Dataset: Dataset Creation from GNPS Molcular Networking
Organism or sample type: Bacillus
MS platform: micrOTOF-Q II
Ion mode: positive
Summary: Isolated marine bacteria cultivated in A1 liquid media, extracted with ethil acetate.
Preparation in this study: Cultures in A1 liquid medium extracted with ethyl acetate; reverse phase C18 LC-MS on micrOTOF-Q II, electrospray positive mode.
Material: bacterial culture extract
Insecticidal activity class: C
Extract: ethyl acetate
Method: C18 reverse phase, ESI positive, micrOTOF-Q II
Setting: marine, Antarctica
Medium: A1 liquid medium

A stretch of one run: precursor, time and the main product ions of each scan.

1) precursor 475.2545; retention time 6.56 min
tall (> 33 %)	94.995; 118.065; 121.077; 132.093; 134.057; 143.066; 144.085; 249.115; 263.138; 284.148; 285.128; 301.115; 302.071; 305.129; 319.090; 336.141; 353.148; 355.156; 399.166; 429.194; 460.131; 473.201

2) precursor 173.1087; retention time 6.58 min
tall (> 33 %)	115.056; 144.080
medium (8–33 %)	91.052; 102.042; 103.050; 116.055; 117.058; 143.079; 145.082
short (≤ 8 %)	104.050; 118.070; 119.045; 126.037; 128.043; 130.061; 142.068

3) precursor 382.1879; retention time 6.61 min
tall (> 33 %)	283.124; 380.188; 382.185
medium (8–33 %)	123.076; 144.079; 266.122; 284.121; 289.099; 362.180
short (≤ 8 %)	95.058; 145.076; 173.106; 282.039; 285.146; 294.130; 310.117; 316.151; 317.151; 363.106; 363.188; 365.149; 366.210

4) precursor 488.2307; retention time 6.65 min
tall (> 33 %)	144.081; 298.121
medium (8–33 %)	145.082; 173.101; 263.139; 299.115; 315.173
short (≤ 8 %)	109.098; 115.052; 117.069; 118.058; 154.080; 264.145; 269.070; 275.128; 279.111; 296.181; 313.140; 320.168; 323.191; 390.156; 486.215

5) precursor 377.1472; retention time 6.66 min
tall (> 33 %)	107.061; 130.066; 144.085; 264.086; 283.114; 289.155; 311.110; 316.161; 358.193; 359.151; 361.178; 362.181; 375.205
medium (8–33 %)	95.076; 101.020; 113.057; 123.074; 249.098; 249.152; 251.051; 288.110; 360.180

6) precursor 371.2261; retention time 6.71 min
tall (> 33 %)	84.094; 101.111; 108.051; 118.031; 128.040; 145.090; 146.062; 257.080; 283.066; 286.141; 293.171; 310.268; 311.155; 315.113; 324.212; 327.155; 336.120; 346.074; 353.160; 354.109; 356.124; 369.180

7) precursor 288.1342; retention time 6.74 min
tall (> 33 %)	130.067
medium (8–33 %)	103.054; 115.047; 118.063; 131.058; 144.075; 288.137
short (≤ 8 %)	104.046; 109.033; 119.032; 128.051; 132.078; 136.065; 142.059; 182.082; 212.140; 244.144; 269.148; 270.203; 271.066; 272.107; 286.153

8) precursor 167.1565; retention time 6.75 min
tall (> 33 %)	111.091; 115.055
medium (8–33 %)	89.037; 90.041; 110.079; 113.033; 116.050; 141.050
short (≤ 8 %)	105.060; 108.075; 112.115; 120.096; 123.048; 132.056; 135.994; 140.049; 150.006

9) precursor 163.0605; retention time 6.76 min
tall (> 33 %)	95.034; 105.063; 134.054; 149.046
medium (8–33 %)	93.028; 106.062; 106.979
short (≤ 8 %)	117.055

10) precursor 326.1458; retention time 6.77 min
tall (> 33 %)	108.047; 266.129; 308.140; 326.150
medium (8–33 %)	267.114; 290.133; 309.138
short (≤ 8 %)	107.070; 109.072; 126.057; 130.070; 132.074; 264.091; 269.117; 289.081; 291.128; 296.182; 300.161; 303.056; 307.153; 310.154; 324.163

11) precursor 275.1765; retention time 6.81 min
tall (> 33 %)	100.072; 115.054; 117.067; 144.080; 275.174
medium (8–33 %)	91.049; 103.053; 116.054; 118.064; 127.053; 132.095; 143.072; 145.080
short (≤ 8 %)	101.066; 114.104; 123.075; 128.052; 130.076; 142.062; 155.058; 257.148

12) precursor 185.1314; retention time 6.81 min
tall (> 33 %)	105.070; 112.111; 113.022; 113.075; 115.056; 121.080; 125.063; 138.031
medium (8–33 %)	90.045; 95.051; 114.091; 117.050; 124.104; 126.060; 136.119; 137.064

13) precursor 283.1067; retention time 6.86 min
tall (> 33 %)	265.087; 267.118
medium (8–33 %)	101.079; 103.053; 104.050; 105.063; 110.060; 116.055; 117.059; 120.101; 129.042; 137.073; 139.083; 140.067; 144.086; 167.058; 182.085; 249.112; 263.149; 266.129; 268.117; 281.122

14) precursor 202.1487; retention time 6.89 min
tall (> 33 %)	98.093; 158.118
medium (8–33 %)	87.061; 96.077; 107.075; 112.077; 114.088; 115.056; 122.095; 140.107
short (≤ 8 %)	94.063; 97.081; 99.094; 106.069; 108.074; 130.062; 141.114

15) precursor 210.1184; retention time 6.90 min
tall (> 33 %)	91.050; 119.046; 151.075
medium (8–33 %)	92.052; 95.046; 107.046; 108.058; 115.053; 152.078
short (≤ 8 %)	109.058; 118.038; 135.044; 136.049

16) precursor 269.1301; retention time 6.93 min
tall (> 33 %)	115.055; 117.065; 144.082; 269.128
medium (8–33 %)	91.050; 101.057; 103.052; 108.040; 116.055; 143.074; 145.081; 169.075
short (≤ 8 %)	97.067; 110.072; 118.068; 128.052; 130.159; 132.077; 155.060; 170.087; 233.800; 267.148

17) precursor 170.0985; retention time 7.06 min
tall (> 33 %)	102.050; 103.050; 112.024; 115.053; 125.095; 128.058; 140.050; 154.061
medium (8–33 %)	98.015; 106.069; 109.100; 114.146; 118.027; 126.063; 127.099; 166.072
short (≤ 8 %)	100.076; 114.040

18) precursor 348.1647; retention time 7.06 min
tall (> 33 %)	348.164
medium (8–33 %)	136.062; 280.105
short (≤ 8 %)	105.069; 109.057; 115.062; 117.067; 118.064; 123.073; 128.050; 135.045; 137.049; 143.071; 148.087; 249.134; 262.095; 265.145; 281.098; 282.115; 293.168; 332.043; 346.181

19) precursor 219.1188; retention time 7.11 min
tall (> 33 %)	103.053; 104.049; 115.052; 117.055
medium (8–33 %)	91.049; 105.063; 116.051; 118.065; 120.080; 121.084; 130.066; 131.063; 132.059; 133.050; 142.064; 159.089; 160.077
short (≤ 8 %)	102.041; 106.069; 113.031; 128.050; 157.072

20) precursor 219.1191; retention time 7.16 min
tall (> 33 %)	103.053; 104.049; 115.053; 117.056; 120.079; 130.064; 160.077
medium (8–33 %)	91.049; 105.065; 116.050; 118.062; 131.062; 132.057; 159.090
short (≤ 8 %)	89.033; 106.068; 121.081; 133.057; 140.050; 142.065; 146.092; 177.104

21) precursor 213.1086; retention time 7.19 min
tall (> 33 %)	115.054
medium (8–33 %)	116.053; 140.049
short (≤ 8 %)	113.039; 141.056; 167.070; 195.096

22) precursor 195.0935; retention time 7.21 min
tall (> 33 %)	91.050; 103.062; 115.057; 121.075; 124.033; 140.047
medium (8–33 %)	104.040; 107.057; 108.063; 110.057; 112.071; 114.031; 116.062; 119.049; 129.047; 130.063; 135.048; 136.078; 139.052; 153.089; 154.054; 181.068

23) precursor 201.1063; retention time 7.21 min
tall (> 33 %)	112.074; 115.054; 117.055; 130.065
medium (8–33 %)	89.032; 91.047; 98.055; 103.055; 104.047; 105.065; 106.063; 107.046; 108.078; 116.053; 128.059; 131.056; 136.058; 140.050; 144.067; 159.100; 182.092
short (≤ 8 %)	132.047

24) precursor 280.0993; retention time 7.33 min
tall (> 33 %)	262.090
medium (8–33 %)	263.091; 264.084

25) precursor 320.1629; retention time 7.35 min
tall (> 33 %)	105.065; 110.062; 123.074; 136.066; 264.108; 265.109; 276.116; 292.169; 301.185; 318.161
medium (8–33 %)	96.061; 107.044; 118.067; 133.090; 144.080; 148.058; 272.113; 281.104; 291.078; 295.122; 302.079; 303.067

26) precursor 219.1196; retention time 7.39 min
tall (> 33 %)	104.048; 115.053; 117.056; 132.052; 160.077
medium (8–33 %)	105.063; 116.051; 118.063; 130.064; 131.065; 140.050; 142.065; 159.092; 161.079; 177.103
short (≤ 8 %)	91.050; 103.053; 120.078; 133.061

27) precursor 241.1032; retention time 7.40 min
tall (> 33 %)	100.075; 104.053; 106.058; 107.065; 110.953; 112.033; 114.054; 115.052; 124.046; 128.052
medium (8–33 %)	78.076; 92.053; 97.083; 99.074; 105.067; 116.051; 125.107; 126.041; 129.042; 130.060; 137.103; 219.097

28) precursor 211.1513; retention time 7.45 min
tall (> 33 %)	98.053; 114.091; 138.126
medium (8–33 %)	97.045; 108.080; 109.079; 110.058; 112.025; 113.066; 115.054; 125.075; 127.090; 135.087; 137.071; 139.128; 140.047; 153.074; 154.074; 155.155
short (≤ 8 %)	99.061; 155.079; 183.153

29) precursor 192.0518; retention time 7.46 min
tall (> 33 %)	89.032; 116.047
medium (8–33 %)	90.036; 91.047; 92.055; 105.057; 106.058; 107.056; 117.063; 120.047; 121.044; 130.060; 131.086; 132.053; 134.057; 135.100; 136.063; 140.052; 144.064; 145.049; 146.063; 162.054

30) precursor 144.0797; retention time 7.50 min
tall (> 33 %)	112.018; 113.031; 114.031
medium (8–33 %)	97.005; 111.950; 115.046; 128.052; 129.052

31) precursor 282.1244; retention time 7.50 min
tall (> 33 %)	95.009; 103.051; 107.043; 108.033; 115.050; 130.073; 144.077; 262.091; 265.102; 266.090
medium (8–33 %)	104.046; 105.054; 106.059; 109.084; 111.049; 122.050; 145.074; 220.107; 263.141; 267.097; 267.208; 280.103

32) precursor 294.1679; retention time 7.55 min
tall (> 33 %)	107.048
medium (8–33 %)	100.073; 105.068; 108.066; 110.062; 112.074; 250.151; 277.125
short (≤ 8 %)	96.077; 98.056; 99.056; 103.064; 117.070; 124.064; 126.029; 133.084; 144.079; 148.074; 158.105; 251.140; 276.169; 285.078

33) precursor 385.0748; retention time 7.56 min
tall (> 33 %)	123.079; 144.078; 367.166; 368.152; 383.184
medium (8–33 %)	105.074; 108.077; 115.060; 256.114; 265.097; 299.147; 300.144; 325.162; 327.110; 336.123; 351.050; 353.102; 355.174; 365.203; 366.164; 369.140; 382.999

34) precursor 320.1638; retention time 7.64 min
tall (> 33 %)	264.110; 320.164
medium (8–33 %)	136.060; 144.086; 252.111
short (≤ 8 %)	91.051; 95.054; 97.027; 119.035; 123.088; 130.065; 137.057; 143.069; 148.071; 253.110; 257.134; 265.109; 272.130; 290.155; 301.119; 302.180; 305.166

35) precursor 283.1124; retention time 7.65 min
tall (> 33 %)	117.064; 267.108
medium (8–33 %)	91.051; 95.010; 97.066; 103.053; 104.043; 112.027; 115.063; 118.069; 119.067; 128.049; 130.064; 144.084; 154.113; 167.068; 215.094; 254.132; 265.109; 266.091; 268.106; 281.097

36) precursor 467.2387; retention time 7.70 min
tall (> 33 %)	467.235
medium (8–33 %)	122.073; 449.221
short (≤ 8 %)	123.078; 130.058; 144.090; 160.070; 249.124; 259.135; 266.130; 280.126; 297.096; 313.113; 318.176; 321.039; 332.117; 405.149; 407.208; 447.211; 450.205; 451.184; 465.192

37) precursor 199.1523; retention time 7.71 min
tall (> 33 %)	95.058; 100.073; 103.053; 105.067; 112.077; 115.056; 126.131
medium (8–33 %)	91.069; 96.079; 98.050; 99.093; 104.048; 108.074; 109.049; 113.037; 117.069; 123.059; 124.045; 128.055; 130.065; 142.066; 173.059

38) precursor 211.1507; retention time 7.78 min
tall (> 33 %)	98.056
medium (8–33 %)	97.039; 114.091; 138.125; 154.075; 155.154; 183.148; 211.147
short (≤ 8 %)	86.090; 99.061; 108.081; 109.083; 113.062; 115.072; 125.068; 127.086; 137.072; 140.050; 153.068

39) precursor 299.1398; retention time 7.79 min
tall (> 33 %)	134.059; 299.139
medium (8–33 %)	103.052; 106.065; 124.072; 130.065; 131.048; 152.071; 282.126; 297.127
short (≤ 8 %)	94.062; 96.080; 100.071; 107.062; 108.083; 117.054; 135.063; 146.062; 148.081; 269.121; 281.130; 283.117

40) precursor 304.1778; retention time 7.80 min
tall (> 33 %)	304.176
medium (8–33 %)	136.062
short (≤ 8 %)	100.078; 101.055; 103.048; 110.059; 112.072; 117.071; 119.033; 129.056; 130.057; 131.068; 137.050; 148.063; 236.100; 269.157; 274.125; 284.102; 286.145; 287.127; 288.093; 302.147

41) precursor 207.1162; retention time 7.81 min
tall (> 33 %)	106.062; 115.059; 121.045; 130.063; 148.069
medium (8–33 %)	89.033; 91.051; 92.053; 94.056; 97.027; 103.049; 104.043; 105.045; 107.095; 108.078; 118.069; 120.082; 125.065; 126.075; 129.037; 134.088; 146.052

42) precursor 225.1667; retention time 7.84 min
tall (> 33 %)	109.075; 113.105; 114.044; 115.054; 144.075; 152.067
medium (8–33 %)	89.029; 91.047; 96.074; 99.034; 102.041; 105.068; 106.055; 107.067; 111.061; 117.066; 125.068; 134.064; 141.095; 153.154; 157.073; 183.077

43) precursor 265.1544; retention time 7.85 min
tall (> 33 %)	103.050; 105.083; 108.081; 115.054; 117.061; 123.071; 125.046; 128.050; 136.067; 144.082; 154.071
medium (8–33 %)	81.921; 102.044; 109.027; 118.056; 143.163; 146.049; 168.079; 169.084; 181.085; 219.089; 263.109

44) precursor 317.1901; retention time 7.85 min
tall (> 33 %)	100.073; 117.066; 144.081; 299.168
medium (8–33 %)	98.057; 104.044; 112.110; 113.118; 115.058; 125.068; 127.045; 128.054; 136.071; 143.080; 158.118; 273.134; 281.115; 283.117; 297.149; 298.184; 300.170; 315.167

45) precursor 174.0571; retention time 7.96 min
tall (> 33 %)	103.052; 112.020; 113.028; 130.060
medium (8–33 %)	89.033; 99.012; 102.039; 102.100; 104.056; 114.945; 131.069; 137.005; 154.039
short (≤ 8 %)	128.853

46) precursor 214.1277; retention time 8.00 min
tall (> 33 %)	118.037; 136.053
medium (8–33 %)	91.048; 92.049; 94.072; 99.062; 102.043; 103.077; 104.041; 108.077; 109.064; 112.078; 114.087; 115.061; 116.057; 119.037; 120.051; 126.036; 128.062; 129.070; 153.078; 154.120

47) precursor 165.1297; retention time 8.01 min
tall (> 33 %)	97.072
medium (8–33 %)	92.054; 93.048; 94.055; 95.052; 104.040; 105.055; 117.059; 120.090; 121.058; 122.073; 123.095; 132.085; 137.102; 148.077
short (≤ 8 %)	91.961; 110.067; 124.944

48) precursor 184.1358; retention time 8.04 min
tall (> 33 %)	96.045; 111.989; 115.052; 116.042; 124.037; 128.057; 135.084; 142.087; 155.070; 169.081
medium (8–33 %)	95.059; 105.066; 113.032; 126.030; 140.977; 161.974; 166.091

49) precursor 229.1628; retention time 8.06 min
tall (> 33 %)	96.080; 109.097; 117.059; 142.087; 184.134
medium (8–33 %)	94.061; 98.100; 100.079; 101.068; 105.072; 107.060; 108.077; 110.077; 111.075; 115.053; 118.064; 121.068; 128.071; 130.062; 134.056; 144.079; 185.128

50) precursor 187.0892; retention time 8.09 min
tall (> 33 %)	102.040; 111.043; 115.051; 116.045; 117.085; 120.044
medium (8–33 %)	89.034; 97.003; 98.094; 105.073; 108.066; 112.021; 112.080; 114.046; 118.042; 126.036; 130.048; 134.053; 136.959; 143.056; 145.086; 158.083

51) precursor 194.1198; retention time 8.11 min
tall (> 33 %)	89.034; 92.051; 94.059; 98.053; 100.031; 103.054; 104.054; 105.065; 107.053; 112.038; 121.069; 130.064; 133.072; 135.082
medium (8–33 %)	93.048; 102.045; 110.033; 116.104; 117.050; 119.042; 123.100; 124.113

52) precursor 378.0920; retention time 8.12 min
tall (> 33 %)	376.203
medium (8–33 %)	105.063; 106.064; 109.086; 110.058; 267.149; 273.116; 277.097; 279.067; 284.109; 288.142; 290.118; 305.176; 315.126; 316.100; 332.145; 344.126; 352.116; 356.004; 358.220; 360.224; 361.152

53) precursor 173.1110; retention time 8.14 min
tall (> 33 %)	112.111; 113.099
medium (8–33 %)	115.065
short (≤ 8 %)	92.052; 113.842; 114.117; 116.067; 119.061; 127.052

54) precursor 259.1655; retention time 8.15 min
tall (> 33 %)	101.030; 102.088
medium (8–33 %)	103.046; 107.061; 110.060; 112.071; 113.086; 115.049; 118.056; 129.099; 130.077; 241.150; 257.131
short (≤ 8 %)	96.050; 97.057; 99.015; 105.065; 106.066; 111.089; 114.054; 120.038; 154.067

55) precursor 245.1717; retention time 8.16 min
tall (> 33 %)	115.055; 117.063; 143.072; 144.079
medium (8–33 %)	91.050; 98.057; 114.092; 116.052; 118.066; 145.084
short (≤ 8 %)	103.050; 104.050; 105.068; 111.070; 112.074; 127.049; 128.056; 132.077; 146.056; 155.060

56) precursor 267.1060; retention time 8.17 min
tall (> 33 %)	94.060; 95.057; 103.057; 105.073; 107.072; 117.056; 130.067; 144.082; 265.108
medium (8–33 %)	97.074; 98.984; 106.063; 109.070; 109.998; 119.083; 120.039; 123.087; 124.071; 125.070; 155.068; 179.057; 221.112

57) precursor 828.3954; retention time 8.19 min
tall (> 33 %)	570.238; 571.238
medium (8–33 %)	295.081; 297.083; 313.086; 452.157; 523.226; 524.244; 553.230; 554.232; 555.233; 572.250; 573.235
short (≤ 8 %)	298.100; 315.098; 398.171; 424.151; 470.167; 480.160; 535.210; 556.259; 612.262

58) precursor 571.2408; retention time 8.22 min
tall (> 33 %)	259.163; 282.127; 311.080; 312.133; 313.120; 413.161; 569.215; 571.249
medium (8–33 %)	130.064; 278.132; 295.112; 296.078; 314.115; 316.111; 317.098; 324.078; 340.130; 352.111; 412.167; 437.176; 469.156; 509.222

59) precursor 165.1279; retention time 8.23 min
tall (> 33 %)	103.051; 105.061; 106.064; 118.028; 119.057; 120.050; 130.064
medium (8–33 %)	91.048; 97.869; 106.918

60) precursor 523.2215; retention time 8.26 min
tall (> 33 %)	265.111; 329.074; 493.213; 521.212; 523.223
medium (8–33 %)	134.087; 283.058; 296.108; 301.102; 312.107; 313.100; 314.117; 318.086; 352.086; 449.143; 460.226; 489.245; 490.177; 494.236; 505.208; 507.190; 508.172

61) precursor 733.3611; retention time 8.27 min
tall (> 33 %)	523.221; 524.224
medium (8–33 %)	412.153; 521.216; 522.207; 525.216; 541.230; 542.230; 543.238; 564.243
short (≤ 8 %)	295.073; 297.089; 322.081; 336.098; 376.125; 394.145; 526.217; 527.194; 538.215; 539.226; 565.260

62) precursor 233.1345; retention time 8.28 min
tall (> 33 %)	103.053; 107.057; 115.056; 117.062
medium (8–33 %)	99.072; 104.045; 105.047; 109.080; 110.058; 116.045; 116.109; 119.078; 121.020; 123.087; 124.079; 127.044; 129.063; 132.076; 137.071; 144.084; 153.071; 155.055

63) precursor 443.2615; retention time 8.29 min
tall (> 33 %)	109.065; 117.058; 120.091; 150.080; 233.124; 274.156; 275.126; 283.102; 284.092; 288.119; 291.120; 312.113; 335.153; 365.179; 399.099; 407.210; 414.167; 424.252; 425.202; 427.155; 428.142; 441.199
